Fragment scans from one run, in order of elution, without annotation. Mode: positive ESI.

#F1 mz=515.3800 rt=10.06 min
STRONG: 422.4349 455.1950 470.6911 471.4317 497.1970 498.1660
MEDIUM: 237.2618 283.1489 375.1658 400.1804 452.3624 453.3330 456.1641 457.4983 479.1544 488.8519 489.9646 506.2414

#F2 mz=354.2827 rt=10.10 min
STRONG: 103.0584 175.0360 337.1440
MEDIUM: 299.2111 309.2226 336.1769
WEAK: 255.0610 266.9778 294.0510

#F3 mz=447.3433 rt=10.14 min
STRONG: 273.1623 289.0483 389.1819 429.3644
MEDIUM: 141.1469 307.1024 391.1238 401.3182 402.9251 431.1368
WEAK: 99.0290 255.2912 274.0158 287.3036 390.2634 392.1614 411.2804 430.4553

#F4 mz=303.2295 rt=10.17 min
STRONG: 285.1753
MEDIUM: 177.1925 201.1772 243.1075 247.1711 257.2821 261.2805 267.2328 286.2385
WEAK: 147.1737 169.1180 187.1188 207.1172 215.2357 219.1541 244.2464

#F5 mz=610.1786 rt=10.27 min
STRONG: 285.0075 355.0672
MEDIUM: 149.0437 221.0825 239.0932 281.0486 299.0592 400.9826 415.0334 418.9921
WEAK: 167.0542 266.9966 344.9746

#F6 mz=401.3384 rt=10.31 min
STRONG: 365.2881 383.3120
MEDIUM: 229.1193 257.2307 273.1940 300.1771 301.1803 355.3282 356.2296 384.2306
WEAK: 185.1686 188.9648 199.0304 215.1095 233.2140 341.4240 343.0730 366.3579

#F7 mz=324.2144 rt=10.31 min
STRONG: 282.9975
MEDIUM: 152.1622 179.9903 180.9781 184.1229 186.7856 186.9714 207.1479 240.2212 253.1530 264.2045 301.0100 308.3742

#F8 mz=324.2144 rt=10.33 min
STRONG: 279.1129
MEDIUM: 264.0423 280.9666 282.2544 283.0976 306.1577 307.1703
WEAK: 207.1106 209.1332 210.1628 225.1988 239.2634 246.1587 253.1083 265.0751 280.0790 288.1167

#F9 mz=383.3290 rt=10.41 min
STRONG: 247.1799 365.2429 366.2100
MEDIUM: 103.0805 157.0612 175.0770 177.1068 179.1820 201.2055 285.2826 309.2191 323.1745 324.1990 325.0329 338.9441 347.2472 348.3288 367.2149

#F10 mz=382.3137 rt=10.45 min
STRONG: 103.0351 175.1163 284.2767 337.2534 364.2244 365.3383
MEDIUM: 247.2490 253.2105 267.3188 299.2990 308.2101 319.1227 322.0725 323.2433 325.1944 340.8701
WEAK: 214.7654 346.3765

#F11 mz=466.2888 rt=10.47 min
STRONG: 184.0145 448.2387
MEDIUM: 403.2784 406.3175 421.3863 423.0368 449.1480
WEAK: 184.8592 270.2715 313.2242 406.9742 410.0596 431.2404 440.8295 453.1766

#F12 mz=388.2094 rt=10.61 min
STRONG: 343.0578
MEDIUM: 163.0355 325.2445 328.2409 343.9808 345.0573 346.7094 370.1724 371.1281
WEAK: 276.2591 279.3068 284.3228 289.2099 329.0945 330.0465 353.3193 360.0910 362.9977

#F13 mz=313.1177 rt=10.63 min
STRONG: 204.9344 257.1650 295.1389
MEDIUM: 85.0965 91.0504 149.0085 183.0621 221.2046 239.1406 249.0898 253.0915 267.1645 268.1610 271.1678 272.0666 277.2770 285.2373 296.0521

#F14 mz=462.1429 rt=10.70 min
STRONG: 371.0982 445.0804
MEDIUM: 417.1305 444.3552
WEAK: 385.3480 399.2368 402.0930 403.2006 404.2668 418.1387 418.9973 427.3675 443.3253 445.9766

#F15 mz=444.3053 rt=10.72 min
STRONG: 383.7997 399.0585 400.1040 426.3056 427.2311
MEDIUM: 157.0845 263.2332 363.2862 381.3049 382.2955 384.4158 385.1733 387.2866 400.8213 403.3445 412.2393 421.9397 429.1543

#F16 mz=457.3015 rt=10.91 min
STRONG: 399.2821 425.3523 439.2526
MEDIUM: 177.1328 245.1831 263.1276 291.1226 369.1865 372.4581 393.3337 397.2425 401.8657 411.4492 413.0460 413.9219 416.3829 421.3093 440.4337

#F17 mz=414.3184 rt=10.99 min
STRONG: 144.9937 211.1003 355.2856 369.1985 370.3375 396.3033
MEDIUM: 109.0908 123.0548 137.0710 147.1650 193.1032 217.1999 314.1186 325.2308 337.2264 356.3155 371.1880 397.3342

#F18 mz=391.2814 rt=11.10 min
STRONG: 113.0801 148.9600 279.1156
MEDIUM: 71.0979 167.0059 261.2130 331.2012 346.7763 373.2617
WEAK: 332.1006 333.3265 349.1801 374.1852

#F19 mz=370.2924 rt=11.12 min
STRONG: 311.1464
MEDIUM: 85.0162 191.1758 209.1030 269.1255 312.2020 325.1000 328.9744 352.1974 353.1295
WEAK: 157.1299 241.0988 255.1754 258.1813 307.2075 310.1347 327.0939 355.1970

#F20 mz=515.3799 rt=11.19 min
STRONG: 422.1887 470.9942 497.4815 498.3008
MEDIUM: 184.1143 287.0256 361.2102 431.2234 433.0370 449.3109 455.2866 456.1887 457.3333 459.2362 470.1225 471.9544 489.1314 499.3902

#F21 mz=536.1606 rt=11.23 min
STRONG: 149.0436 281.0489 299.0594 415.0338
MEDIUM: 167.0542 221.0825 223.0616 239.0929 341.0157 344.9740 359.0256
WEAK: 184.0719 225.0405 326.9635 355.0664

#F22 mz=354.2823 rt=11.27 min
STRONG: 103.0299 175.0567 337.1512
MEDIUM: 255.0778 309.2539 336.1448
WEAK: 199.0354 256.2068 267.0395 299.1964

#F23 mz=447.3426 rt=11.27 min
STRONG: 346.1652 389.2195
MEDIUM: 136.9991 149.0222 155.0092 193.0253 311.2558 344.1872 374.1966
WEAK: 95.0847 211.0355 213.9605 238.9299 269.1873 329.1636 345.1566 360.1808 361.1923

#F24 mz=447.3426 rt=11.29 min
STRONG: 141.1132 289.0802 389.2339 431.0894
MEDIUM: 85.0928 307.1941 311.2750 387.0633 402.6696 403.9618 429.1899 430.2723 432.1242
WEAK: 349.2089 363.2113 384.3466 390.2881 411.1545

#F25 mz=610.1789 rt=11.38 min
STRONG: 285.0073 355.0671
MEDIUM: 149.0437 167.0538 221.0825 239.0927 281.0486 299.0592 400.9820 415.0338 418.9923
WEAK: 225.0393 266.9972 344.9735

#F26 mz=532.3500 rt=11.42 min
STRONG: 431.2739 487.2634
MEDIUM: 514.2178 515.3361
WEAK: 469.4982 472.1888 488.1344 489.1848 500.7491

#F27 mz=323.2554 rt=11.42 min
STRONG: 282.9975
MEDIUM: 92.0273 109.1012 135.1131 156.0564 159.9307 189.1376 189.8762 207.1477 236.1733 241.1634 264.2043 277.7520 301.0096 306.1680 306.2448

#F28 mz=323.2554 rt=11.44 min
STRONG: 279.0335 306.1995
MEDIUM: 260.1923 264.1012 265.0049 267.0598 279.7753 282.0427 283.0384 307.2231
WEAK: 127.9831 193.1485 208.0398 209.1723 236.1917 247.1116 251.2052 289.2614

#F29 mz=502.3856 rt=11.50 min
STRONG: 361.3582 439.3138 457.3907 484.1264 485.2446
MEDIUM: 281.1935 346.3187 415.0677 421.1594 441.3661 442.1729 443.2741 444.2751 446.2458 458.0541 458.9070 464.7788 493.6680

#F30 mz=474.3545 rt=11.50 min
STRONG: 113.0591 121.1001 163.0154 170.0510 305.7896 306.8841 415.2224 434.4089

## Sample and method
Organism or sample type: Mus musculus
Preparation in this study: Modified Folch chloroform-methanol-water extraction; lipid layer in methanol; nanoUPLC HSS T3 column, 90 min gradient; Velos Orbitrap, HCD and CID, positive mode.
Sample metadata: method: LC-MS/MS lipidomics, HSS T3 column, Velos Orbitrap, positive mode; strain: C57BL/6J; material: lung
Dataset: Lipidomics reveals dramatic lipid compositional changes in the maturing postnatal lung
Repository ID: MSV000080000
